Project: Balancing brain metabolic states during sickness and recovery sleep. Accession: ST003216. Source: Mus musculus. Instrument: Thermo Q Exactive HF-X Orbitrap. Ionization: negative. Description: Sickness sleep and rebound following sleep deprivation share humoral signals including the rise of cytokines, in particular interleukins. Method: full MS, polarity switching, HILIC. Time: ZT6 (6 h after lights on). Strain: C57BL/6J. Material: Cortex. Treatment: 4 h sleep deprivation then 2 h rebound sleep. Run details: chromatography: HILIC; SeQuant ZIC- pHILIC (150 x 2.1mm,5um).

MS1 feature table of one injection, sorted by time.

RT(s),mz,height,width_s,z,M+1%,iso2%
610,356.999,2.8e6,8,1,6,-
610,238.977,1.4e6,7,-,-,-
610,71.014,7.5e5,10,-,-,-
610,261.038,4.5e5,7,-,-,-
610,434.986,4.0e5,7,-,-,-
610,478.921,3.1e5,6,-,-,-
611,143.108,3.1e6,17,-,-,-
611,89.024,3.0e6,8,-,-,-
611,275.021,2.1e6,7,1,7,-
611,230.991,1.7e6,9,1,5,-
611,560.140,6.3e5,10,1,30,-
611,274.025,5.0e5,8,-,-,-
611,75.009,3.1e5,85,-,-,-
611,380.945,2.9e5,8,-,-,-
611,378.981,2.8e5,7,-,-,-
612,308.992,3.2e5,8,-,-,-
613,133.011,2.2e6,7,-,-,-
613,133.010,6.6e5,10,-,-,-
613,231.135,5.0e5,8,-,-,-
613,133.005,4.8e5,8,-,-,-
613,72.993,3.3e5,6,-,-,-
613,96.962,2.9e5,12,-,-,-
613,133.022,2.8e5,6,-,-,-
614,133.002,1.9e6,8,-,-,-
617,266.088,3.6e5,8,-,-,-
618,129.092,2.4e6,66,-,-,-
618,174.947,1.6e6,7,-,-,-
618,189.051,6.1e5,8,-,-,-
618,221.060,6.0e5,9,-,-,-
619,140.012,2.0e6,8,-,-,-
619,314.880,4.6e5,14,-,-,-
620,157.123,3.8e6,12,-,-,-
620,289.033,3.6e6,6,1,7,2
620,207.014,1.5e6,6,1,7,-
620,168.991,7.0e5,9,-,-,-
621,387.010,5.7e5,8,-,-,-
622,174.947,1.7e6,10,-,-,-
622,205.035,1.0e6,7,1,7,-
622,314.889,7.8e5,16,-,-,-
622,535.037,5.8e5,9,1,12,-
622,294.915,3.6e5,23,-,-,-
622,252.924,2.7e5,12,-,-,-
623,319.043,1.8e6,8,1,8,-
623,265.148,4.2e5,82,-,-,-
626,179.056,1.7e6,6,-,-,-
626,587.030,3.8e5,7,-,-,-
626,152.986,3.5e5,9,-,-,-
626,685.007,2.8e5,8,-,-,-
627,196.895,3.4e6,7,-,-,-
627,282.020,1.1e6,9,-,-,-
628,116.928,2.4e6,17,-,-,-
628,174.041,2.3e6,75,-,-,-
629,157.123,3.9e6,5,-,-,-
629,241.012,7.7e5,8,-,-,-
629,289.115,2.7e5,9,-,-,-
630,625.947,3.8e5,10,-,-,-
630,625.934,2.7e5,9,1,23,-
631,87.045,3.1e6,40,-,-,-
631,112.051,1.7e6,16,1,5,-
631,147.030,3.1e5,17,-,-,-
632,426.022,2.6e6,7,1,11,-
632,429.087,2.3e6,9,1,9,9
632,527.958,1.5e6,9,1,19,12
632,263.475,1.2e6,9,2,19,-
632,527.970,1.1e6,9,1,9,-
632,252.490,1.0e6,7,-,-,-
632,603.966,4.1e5,8,1,13,-
632,681.953,4.0e5,9,1,13,-
632,126.498,3.8e5,9,-,-,-
632,516.973,3.6e5,7,2,35,-
632,126.500,3.0e5,8,-,-,-
632,425.080,3.0e5,9,-,-,-
634,480.972,7.1e5,9,-,-,-
634,180.522,6.8e5,8,2,11,-
634,500.972,3.8e5,9,-,-,-
634,200.994,3.7e5,8,-,-,-
634,538.015,3.5e5,11,-,-,-
634,542.928,3.2e5,9,-,-,-
634,502.920,2.8e5,9,-,-,-
634,565.954,2.6e5,10,-,-,-
635,196.895,2.6e6,5,-,-,-
635,460.027,3.3e5,10,-,-,-
636,536.069,4.6e5,9,1,24,-
638,180.900,3.8e5,15,-,-,-
639,194.906,4.1e6,12,-,-,-
639,196.895,3.4e6,9,-,-,-
639,241.059,9.5e5,10,1,8,-
639,274.872,8.9e5,26,-,-,-
639,123.946,7.1e5,9,-,-,-
639,195.906,5.3e5,11,-,-,-
639,96.960,5.2e5,37,-,-,-
639,117.929,4.8e5,14,-,-,-
639,272.883,4.1e5,9,-,-,-
639,314.880,3.1e5,7,-,-,-
639,105.936,3.0e5,34,-,-,-
639,252.924,3.0e5,9,-,-,-
639,143.915,3.0e5,5,-,-,-
640,174.947,1.4e6,9,-,-,-
640,416.966,4.7e5,8,-,-,-
640,742.069,4.0e5,8,1,22,-
640,216.928,4.0e5,8,-,-,-
640,172.958,2.7e5,11,-,-,-
641,356.999,1.5e6,7,1,8,-
641,275.088,1.2e6,7,1,9,-
641,358.947,7.6e5,9,1,9,-
641,337.000,5.6e5,7,-,-,-
641,147.030,3.8e5,15,-,-,-
641,378.981,2.8e5,7,-,-,-
643,519.052,8.7e5,7,1,14,-
644,202.988,4.2e5,7,-,-,-
644,313.004,3.9e5,7,-,-,-
644,294.915,3.5e5,11,-,-,-
645,143.108,2.9e6,50,-,-,-
645,401.060,2.7e6,5,1,12,-
645,165.040,2.2e6,10,1,6,-
645,209.030,1.8e6,10,-,-,-
645,112.051,1.7e6,45,-,-,-
645,234.923,1.7e6,14,-,-,-
645,563.113,1.3e6,5,-,-,-
645,179.056,1.3e6,15,-,-,-
645,403.008,8.1e5,5,-,-,-
645,325.065,4.7e5,3,-,-,-
646,121.029,4.0e6,48,-,-,-
646,138.019,3.9e6,73,-,-,-
646,434.986,2.2e6,9,1,8,-
646,73.029,1.9e6,48,-,-,-
646,84.009,1.6e6,12,-,-,-
646,489.076,1.4e6,4,-,-,-
646,402.010,1.3e6,4,-,-,-
646,392.876,1.2e6,6,-,-,-
646,372.902,8.2e5,4,-,-,-
646,252.934,5.8e5,12,-,-,-
646,401.051,5.8e5,5,-,-,-
646,548.866,5.6e5,7,-,-,-
646,96.009,5.2e5,6,-,-,-
647,726.795,1.9e6,4,-,-,-
647,358.906,6.5e5,7,-,-,-
647,130.033,6.2e5,4,-,-,-
647,448.897,5.6e5,3,-,-,-
647,370.978,4.4e5,4,-,-,-
648,256.871,4.0e5,4,-,-,-
649,174.968,1.9e6,9,-,-,-
649,536.914,1.1e6,4,-,-,-
650,174.946,3.9e6,8,-,-,-
650,174.969,3.5e6,7,-,-,-
650,106.964,3.4e6,18,-,-,-
650,174.945,3.3e6,4,-,-,-
650,350.907,3.2e6,6,-,-,-
650,174.965,2.7e6,6,-,-,-
650,350.930,2.4e6,18,-,-,-
650,350.902,1.1e6,7,-,-,-
650,879.315,8.2e5,9,-,-,-
650,105.056,6.7e5,20,-,-,-
650,107.963,6.6e5,7,-,-,-
652,138.935,2.7e6,11,-,-,-
652,174.914,2.5e6,13,-,-,-
652,790.831,2.1e6,27,-,-,-
652,96.994,8.4e5,11,-,-,-
652,724.818,7.0e5,14,-,-,-
652,350.801,5.3e5,8,-,-,-
652,352.843,3.7e5,4,-,-,-
653,156.961,4.0e6,16,-,-,-
653,173.949,3.9e6,14,3,51,-
653,185.941,3.2e6,9,-,-,-
653,548.854,3.2e6,11,1,12,-
653,156.962,2.0e6,32,-,-,-
653,175.632,1.7e6,12,-,-,-
653,156.940,1.1e6,8,-,-,-
653,95.994,1.0e6,16,-,-,-
653,76.980,8.8e5,11,-,-,-
653,406.840,8.6e5,12,-,-,-
653,94.983,8.5e5,8,-,-,-
653,94.997,8.1e5,11,-,-,-
653,156.934,7.8e5,11,-,-,-
653,131.724,7.5e5,17,-,-,-
653,156.956,7.4e5,16,-,-,-
653,248.887,5.8e5,25,-,-,-
653,156.375,4.9e5,7,-,-,-
654,156.930,4.3e6,11,-,-,-
654,156.949,2.9e6,19,-,-,-
654,156.951,1.6e6,18,-,-,-
654,196.915,1.1e6,13,-,-,-
654,238.956,4.3e5,20,-,-,-
655,878.813,3.5e6,33,-,-,-
655,87.476,3.5e6,12,-,-,-
655,216.934,1.3e6,23,-,-,-
655,156.958,9.4e5,8,-,-,-
655,80.963,9.2e5,11,-,-,-
655,131.722,9.1e5,12,-,-,-
655,286.896,8.3e5,13,-,-,-
655,407.838,7.9e5,11,-,-,-
655,201.412,7.3e5,16,-,-,-
656,174.943,3.0e6,11,-,-,-
656,550.842,1.5e6,11,-,-,-
656,205.938,1.3e6,13,-,-,-
656,350.864,1.0e6,18,-,-,-
656,94.998,8.9e5,10,-,-,-
656,403.832,7.2e5,16,-,-,-
656,166.051,5.5e5,14,-,-,-
657,305.068,8.4e5,10,-,-,-
